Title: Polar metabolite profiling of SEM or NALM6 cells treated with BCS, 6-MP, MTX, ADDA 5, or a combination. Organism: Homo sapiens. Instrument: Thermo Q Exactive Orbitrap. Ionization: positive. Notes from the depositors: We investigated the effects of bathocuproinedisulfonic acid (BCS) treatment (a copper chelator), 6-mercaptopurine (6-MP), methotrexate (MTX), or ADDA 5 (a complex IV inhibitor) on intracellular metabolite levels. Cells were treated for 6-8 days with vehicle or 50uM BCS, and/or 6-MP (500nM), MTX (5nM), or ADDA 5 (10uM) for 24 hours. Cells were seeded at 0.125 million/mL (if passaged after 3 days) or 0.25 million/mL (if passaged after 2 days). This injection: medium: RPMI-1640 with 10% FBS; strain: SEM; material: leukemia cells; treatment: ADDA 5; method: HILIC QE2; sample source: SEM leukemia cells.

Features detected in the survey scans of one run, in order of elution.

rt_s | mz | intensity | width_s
109 | 646.254 | 2.1e5 | 6
109 | 444.419 | 1.8e5 | 7
109 | 83.617 | 1.7e5 | 10
109 | 688.265 | 1.7e5 | 6
109 | 311.257 | 1.6e5 | 13
109 | 85.170 | 1.3e5 | 9
109 | 634.540 | 1.3e5 | 7
111 | 89.842 | 1.1e6 | 16
111 | 792.554 | 9.7e5 | 22
111 | 86.951 | 9.0e5 | 14
111 | 84.285 | 8.4e5 | 13
111 | 822.634 | 8.4e5 | 20
111 | 87.623 | 7.7e5 | 13
111 | 700.570 | 7.5e5 | 16
111 | 87.511 | 7.4e5 | 16
111 | 279.158 | 6.9e5 | 22
111 | 800.613 | 6.7e5 | 17
111 | 804.551 | 6.1e5 | 14
111 | 90.177 | 5.7e5 | 13
111 | 89.953 | 5.2e5 | 10
111 | 818.603 | 5.2e5 | 16
111 | 125.000 | 4.9e5 | 23
111 | 716.521 | 4.3e5 | 22
111 | 884.612 | 3.9e5 | 22
111 | 811.666 | 3.8e5 | 22
111 | 87.175 | 3.6e5 | 17
111 | 742.572 | 3.6e5 | 16
111 | 783.604 | 3.3e5 | 17
111 | 462.430 | 3.3e5 | 14
111 | 85.398 | 3.0e5 | 13
111 | 88.512 | 3.0e5 | 15
111 | 722.510 | 2.8e5 | 10
111 | 84.731 | 2.8e5 | 22
111 | 820.582 | 2.7e5 | 16
111 | 82.955 | 2.6e5 | 16
111 | 92.508 | 2.6e5 | 12
111 | 88.289 | 2.6e5 | 13
111 | 662.570 | 2.3e5 | 17
111 | 92.732 | 2.3e5 | 10
111 | 92.956 | 2.1e5 | 13
111 | 798.560 | 2.0e5 | 7
111 | 738.505 | 1.9e5 | 12
111 | 890.659 | 1.9e5 | 10
111 | 90.290 | 1.9e5 | 7
111 | 92.284 | 1.7e5 | 7
111 | 85.505 | 1.7e5 | 9
111 | 88.624 | 1.7e5 | 7
111 | 223.063 | 1.3e5 | 6
111 | 71.085 | 1.3e5 | 10
112 | 716.557 | 1.1e6 | 16
112 | 634.518 | 9.1e5 | 17
112 | 449.148 | 7.5e5 | 12
112 | 438.971 | 6.6e5 | 13
112 | 720.550 | 6.4e5 | 19
112 | 81.505 | 5.5e5 | 12
112 | 678.504 | 5.3e5 | 14
112 | 690.540 | 4.9e5 | 16
112 | 824.649 | 4.6e5 | 19
112 | 87.063 | 4.6e5 | 13
112 | 742.535 | 4.5e5 | 20
112 | 84.507 | 4.2e5 | 6
112 | 866.037 | 3.9e5 | 12
112 | 520.509 | 3.3e5 | 16
112 | 778.535 | 2.9e5 | 20
112 | 702.539 | 2.4e5 | 13
112 | 89.840 | 2.4e5 | 17
112 | 82.951 | 2.4e5 | 16
112 | 886.627 | 2.3e5 | 7
112 | 425.377 | 2.2e5 | 10
112 | 828.551 | 2.1e5 | 10
112 | 89.618 | 2.1e5 | 16
112 | 888.643 | 1.9e5 | 9
112 | 81.170 | 1.8e5 | 9
112 | 257.185 | 1.7e5 | 7
114 | 754.535 | 1.1e6 | 14
114 | 342.190 | 1.0e6 | 10
114 | 466.175 | 8.6e5 | 12
114 | 870.994 | 8.0e5 | 10
114 | 692.556 | 6.9e5 | 17
114 | 378.967 | 6.3e5 | 13
114 | 78.174 | 5.6e5 | 7
114 | 312.325 | 5.4e5 | 13
114 | 392.254 | 4.6e5 | 14
114 | 731.604 | 4.5e5 | 22
114 | 336.325 | 3.9e5 | 28
114 | 741.524 | 3.4e5 | 20
114 | 799.600 | 2.9e5 | 26
114 | 823.601 | 2.8e5 | 13
114 | 81.393 | 2.6e5 | 31
114 | 354.336 | 2.5e5 | 15
114 | 78.503 | 2.4e5 | 14
114 | 78.285 | 2.2e5 | 6
114 | 79.841 | 2.0e5 | 12
115 | 384.771 | 9.4e5 | 16
115 | 425.010 | 8.8e5 | 13
115 | 608.503 | 8.4e5 | 23
115 | 293.174 | 7.8e5 | 12
115 | 502.040 | 4.4e5 | 7
115 | 267.195 | 4.1e5 | 16
115 | 462.966 | 3.8e5 | 10
115 | 343.154 | 3.7e5 | 14
115 | 728.520 | 3.6e5 | 17
115 | 776.579 | 3.5e5 | 10
115 | 87.398 | 3.2e5 | 23
115 | 299.161 | 3.2e5 | 12
115 | 730.572 | 3.2e5 | 28
115 | 410.940 | 3.1e5 | 9
115 | 84.619 | 2.7e5 | 28
115 | 291.252 | 2.7e5 | 12
115 | 281.174 | 2.3e5 | 12
115 | 650.438 | 2.3e5 | 17
115 | 86.950 | 1.9e5 | 15
116 | 209.117 | 1.0e6 | 12
116 | 237.112 | 9.8e5 | 12
116 | 567.251 | 9.6e5 | 14
116 | 255.122 | 8.5e5 | 10
116 | 387.192 | 8.0e5 | 13
116 | 295.190 | 7.5e5 | 12
116 | 453.368 | 5.5e5 | 12
116 | 269.210 | 5.2e5 | 14
116 | 277.179 | 5.0e5 | 12
116 | 401.341 | 4.9e5 | 10
116 | 421.317 | 4.6e5 | 13
116 | 721.555 | 3.4e5 | 13
116 | 241.179 | 3.1e5 | 15
116 | 680.521 | 3.1e5 | 19
116 | 294.206 | 2.9e5 | 19
116 | 249.184 | 2.6e5 | 20
116 | 255.195 | 2.6e5 | 12
116 | 172.141 | 2.6e5 | 39
116 | 295.226 | 2.4e5 | 9
116 | 456.982 | 2.1e5 | 10
116 | 692.521 | 2.1e5 | 14
116 | 253.179 | 2.0e5 | 13
116 | 678.468 | 1.9e5 | 10
118 | 530.287 | 7.7e5 | 14
118 | 193.122 | 6.8e5 | 12
118 | 549.977 | 5.8e5 | 12
118 | 863.627 | 5.4e5 | 23
118 | 277.200 | 5.3e5 | 16
118 | 78.174 | 5.2e5 | 7
118 | 331.001 | 4.3e5 | 14
118 | 251.200 | 3.9e5 | 16
118 | 689.557 | 3.6e5 | 22
118 | 297.242 | 3.5e5 | 14
118 | 223.169 | 3.5e5 | 14
118 | 306.125 | 3.2e5 | 19
118 | 572.334 | 3.1e5 | 13
118 | 256.850 | 3.0e5 | 16
118 | 717.589 | 2.5e5 | 13
118 | 115.075 | 2.3e5 | 10
118 | 439.353 | 2.2e5 | 10
118 | 235.205 | 2.2e5 | 12
118 | 344.206 | 2.1e5 | 9
118 | 785.649 | 2.0e5 | 14
118 | 271.226 | 1.9e5 | 7
118 | 676.453 | 1.9e5 | 9
119 | 675.541 | 6.2e5 | 17
119 | 288.253 | 5.3e5 | 13
119 | 501.114 | 5.2e5 | 14
119 | 135.116 | 4.7e5 | 10
119 | 237.185 | 4.3e5 | 19
119 | 105.033 | 4.1e5 | 17
119 | 98.984 | 3.6e5 | 19
119 | 251.000 | 3.4e5 | 14
119 | 293.195 | 3.3e5 | 7
119 | 279.231 | 3.2e5 | 9
119 | 265.216 | 2.9e5 | 7
119 | 101.060 | 2.8e5 | 16
119 | 165.127 | 2.6e5 | 15
119 | 205.086 | 2.0e5 | 16
121 | 209.153 | 7.3e5 | 25
121 | 209.060 | 6.3e5 | 15
121 | 269.138 | 5.9e5 | 13
121 | 255.159 | 5.2e5 | 15
121 | 243.183 | 4.5e5 | 12
121 | 195.138 | 3.9e5 | 26
121 | 502.293 | 3.6e5 | 10
121 | 278.094 | 3.1e5 | 10
121 | 121.101 | 2.9e5 | 17
121 | 95.085 | 2.6e5 | 20
121 | 147.080 | 2.5e5 | 29
121 | 151.112 | 2.4e5 | 22
121 | 139.112 | 2.4e5 | 34
121 | 179.143 | 2.2e5 | 23
121 | 283.190 | 2.2e5 | 7
121 | 253.216 | 1.9e5 | 16
121 | 745.525 | 1.9e5 | 10
121 | 93.069 | 1.8e5 | 12
122 | 254.211 | 7.1e5 | 13
122 | 146.096 | 6.9e5 | 17
122 | 309.226 | 6.8e5 | 13
122 | 158.154 | 6.4e5 | 29
122 | 370.046 | 3.4e5 | 13
122 | 153.091 | 3.1e5 | 22
122 | 181.122 | 3.1e5 | 17
122 | 482.324 | 2.6e5 | 16
122 | 496.128 | 2.6e5 | 16
122 | 161.132 | 2.4e5 | 15
122 | 213.148 | 2.4e5 | 7
122 | 207.174 | 2.3e5 | 13
122 | 151.148 | 2.0e5 | 7
124 | 378.986 | 1.0e6 | 13
124 | 330.054 | 1.0e6 | 19
124 | 332.069 | 8.5e5 | 13
124 | 217.107 | 7.1e5 | 15
124 | 544.339 | 6.1e5 | 13
124 | 92.567 | 5.8e5 | 17
124 | 473.083 | 5.5e5 | 16
124 | 91.054 | 4.3e5 | 9
124 | 175.148 | 4.1e5 | 29
124 | 546.355 | 3.2e5 | 15
124 | 258.206 | 3.1e5 | 15
124 | 197.153 | 2.3e5 | 16
124 | 86.060 | 2.3e5 | 7
124 | 265.179 | 2.2e5 | 15
124 | 272.185 | 1.9e5 | 12
124 | 97.065 | 1.7e5 | 16
125 | 242.175 | 5.8e5 | 10
125 | 307.111 | 5.7e5 | 9
125 | 193.159 | 4.7e5 | 23
125 | 189.069 | 4.1e5 | 12
125 | 295.211 | 3.8e5 | 10
125 | 225.196 | 3.6e5 | 19
125 | 272.221 | 3.5e5 | 19
125 | 137.096 | 3.5e5 | 25
125 | 78.174 | 3.4e5 | 19
125 | 223.133 | 3.1e5 | 7
125 | 173.081 | 3.1e5 | 12
125 | 487.099 | 3.0e5 | 13
125 | 358.367 | 3.0e5 | 34
125 | 87.623 | 3.0e5 | 26
125 | 132.081 | 2.8e5 | 17
125 | 512.123 | 2.2e5 | 9
127 | 370.241 | 1.1e6 | 16
127 | 163.133 | 5.9e5 | 10
127 | 532.327 | 5.4e5 | 15
127 | 123.080 | 5.3e5 | 26
127 | 356.014 | 4.3e5 | 12
127 | 211.169 | 4.0e5 | 23
127 | 240.195 | 3.9e5 | 12
127 | 167.106 | 3.8e5 | 16
127 | 393.158 | 2.9e5 | 12
127 | 241.170 | 2.6e5 | 13
127 | 211.133 | 2.6e5 | 19
127 | 123.117 | 2.6e5 | 22
127 | 179.106 | 2.2e5 | 20
127 | 510.355 | 2.0e5 | 12
128 | 378.074 | 7.5e5 | 16
128 | 318.053 | 6.7e5 | 12
128 | 250.062 | 5.5e5 | 12
128 | 214.180 | 4.5e5 | 26
128 | 91.054 | 4.1e5 | 7
128 | 352.132 | 3.8e5 | 9
128 | 373.061 | 3.7e5 | 12
128 | 476.306 | 3.4e5 | 10
128 | 494.323 | 2.8e5 | 17
128 | 133.101 | 2.8e5 | 32
128 | 139.075 | 2.4e5 | 13
128 | 425.106 | 2.3e5 | 10
130 | 216.196 | 7.4e5 | 12
130 | 181.158 | 7.3e5 | 12
130 | 173.132 | 4.2e5 | 15
130 | 237.169 | 4.1e5 | 12
130 | 227.164 | 3.7e5 | 13
130 | 211.096 | 3.2e5 | 10
130 | 209.092 | 2.9e5 | 20
130 | 178.159 | 2.6e5 | 16
130 | 302.243 | 2.3e5 | 13
130 | 207.138 | 2.1e5 | 19
130 | 109.101 | 1.8e5 | 10
131 | 309.126 | 1.1e6 | 12
131 | 163.148 | 1.0e6 | 12
131 | 514.138 | 6.1e5 | 16
131 | 266.172 | 5.8e5 | 9
131 | 124.112 | 3.8e5 | 10
131 | 191.143 | 2.4e5 | 20
131 | 402.140 | 2.2e5 | 10
132 | 252.097 | 4.8e5 | 10
132 | 432.280 | 4.3e5 | 9
132 | 138.128 | 3.4e5 | 7
132 | 299.112 | 2.5e5 | 10
132 | 243.206 | 2.4e5 | 13
132 | 281.139 | 2.4e5 | 20
132 | 245.174 | 1.9e5 | 7
132 | 190.159 | 1.8e5 | 6
134 | 343.294 | 7.2e5 | 12
134 | 388.253 | 5.9e5 | 9
134 | 193.061 | 4.5e5 | 10
134 | 180.102 | 4.4e5 | 19
134 | 183.101 | 3.6e5 | 22
134 | 402.263 | 3.5e5 | 18
134 | 315.145 | 2.1e5 | 16
135 | 232.108 | 1.1e6 | 13
135 | 193.143 | 1.0e6 | 9
135 | 331.139 | 8.8e5 | 13
135 | 236.047 | 4.9e5 | 10
135 | 431.101 | 4.6e5 | 18
135 | 395.995 | 3.4e5 | 12
135 | 117.091 | 2.6e5 | 19
135 | 274.273 | 2.2e5 | 9
135 | 167.143 | 2.1e5 | 6
135 | 413.021 | 1.7e5 | 6
135 | 240.232 | 1.6e5 | 9
137 | 344.227 | 8.8e5 | 9
137 | 166.159 | 6.8e5 | 7
137 | 327.201 | 3.5e5 | 7
137 | 123.100 | 2.7e5 | 29
137 | 230.092 | 2.3e5 | 10
137 | 194.154 | 2.1e5 | 7
137 | 191.164 | 1.9e5 | 6
138 | 248.103 | 8.5e5 | 16
138 | 184.170 | 6.5e5 | 10
138 | 400.243 | 5.2e5 | 12
138 | 231.124 | 3.8e5 | 10
138 | 261.134 | 3.8e5 | 10
138 | 260.185 | 2.8e5 | 10
138 | 308.123 | 2.7e5 | 19
138 | 149.132 | 2.7e5 | 7
138 | 142.123 | 2.3e5 | 13
140 | 427.095 | 6.8e5 | 10
140 | 516.008 | 4.8e5 | 10
140 | 172.133 | 4.3e5 | 16
140 | 156.081 | 3.0e5 | 10
140 | 451.062 | 2.5e5 | 6
140 | 202.086 | 2.5e5 | 7
141 | 260.064 | 8.6e5 | 7
141 | 224.028 | 7.1e5 | 6
143 | 256.175 | 1.0e6 | 7
143 | 350.080 | 1.0e6 | 7
143 | 529.048 | 1.0e6 | 7
143 | 266.113 | 8.6e5 | 41
143 | 174.149 | 8.5e5 | 6
143 | 269.112 | 7.8e5 | 10
143 | 269.076 | 7.2e5 | 9
143 | 365.008 | 7.1e5 | 7
143 | 196.097 | 6.6e5 | 7
143 | 216.123 | 6.4e5 | 6
143 | 179.081 | 5.9e5 | 37
143 | 164.082 | 5.6e5 | 7
143 | 176.082 | 5.4e5 | 10
143 | 361.113 | 5.0e5 | 10
143 | 326.025 | 5.0e5 | 4
143 | 506.086 | 4.9e5 | 15
143 | 219.057 | 4.7e5 | 12
143 | 364.059 | 4.3e5 | 18
143 | 253.081 | 3.9e5 | 7
143 | 258.169 | 3.8e5 | 6
143 | 191.081 | 3.6e5 | 9
143 | 123.091 | 3.3e5 | 31
143 | 304.092 | 3.1e5 | 7
143 | 552.092 | 2.9e5 | 9
143 | 136.076 | 2.0e5 | 7
143 | 89.060 | 1.9e5 | 22
143 | 89.953 | 1.7e5 | 13
144 | 423.150 | 1.1e6 | 91
144 | 135.055 | 1.0e6 | 7
144 | 159.055 | 9.3e5 | 4
144 | 280.092 | 8.3e5 | 7
144 | 131.060 | 8.1e5 | 6
144 | 437.075 | 8.0e5 | 6
144 | 119.060 | 7.4e5 | 21
144 | 363.079 | 7.3e5 | 15
144 | 322.103 | 7.2e5 | 50
144 | 382.124 | 6.8e5 | 6
144 | 237.098 | 5.1e5 | 12
144 | 369.038 | 4.9e5 | 13
144 | 294.108 | 4.6e5 | 12
144 | 311.087 | 4.4e5 | 21
144 | 307.092 | 4.0e5 | 40
144 | 379.124 | 4.0e5 | 18
144 | 417.140 | 3.4e5 | 7
144 | 108.068 | 3.2e5 | 15
144 | 80.049 | 3.2e5 | 15
144 | 499.094 | 3.0e5 | 6
144 | 522.081 | 3.0e5 | 29
144 | 260.102 | 2.5e5 | 13
144 | 424.134 | 2.2e5 | 38
144 | 151.076 | 1.7e5 | 22
144 | 476.075 | 1.6e5 | 7
146 | 255.061 | 7.9e5 | 15
146 | 277.042 | 5.4e5 | 16
146 | 370.045 | 3.2e5 | 13
146 | 148.087 | 3.1e5 | 23
146 | 801.618 | 2.8e5 | 15
146 | 235.108 | 2.2e5 | 16
147 | 446.992 | 8.5e5 | 13
147 | 120.065 | 6.3e5 | 108
147 | 283.029 | 4.9e5 | 31
147 | 210.069 | 4.6e5 | 13
147 | 409.030 | 2.9e5 | 12
147 | 242.085 | 2.9e5 | 22
149 | 167.073 | 1.1e6 | 16
149 | 249.087 | 8.1e5 | 21
149 | 138.079 | 6.1e5 | 13
149 | 238.969 | 3.9e5 | 12
149 | 261.048 | 3.8e5 | 18
149 | 462.966 | 2.8e5 | 13
149 | 408.139 | 2.1e5 | 12
149 | 214.107 | 1.9e5 | 12
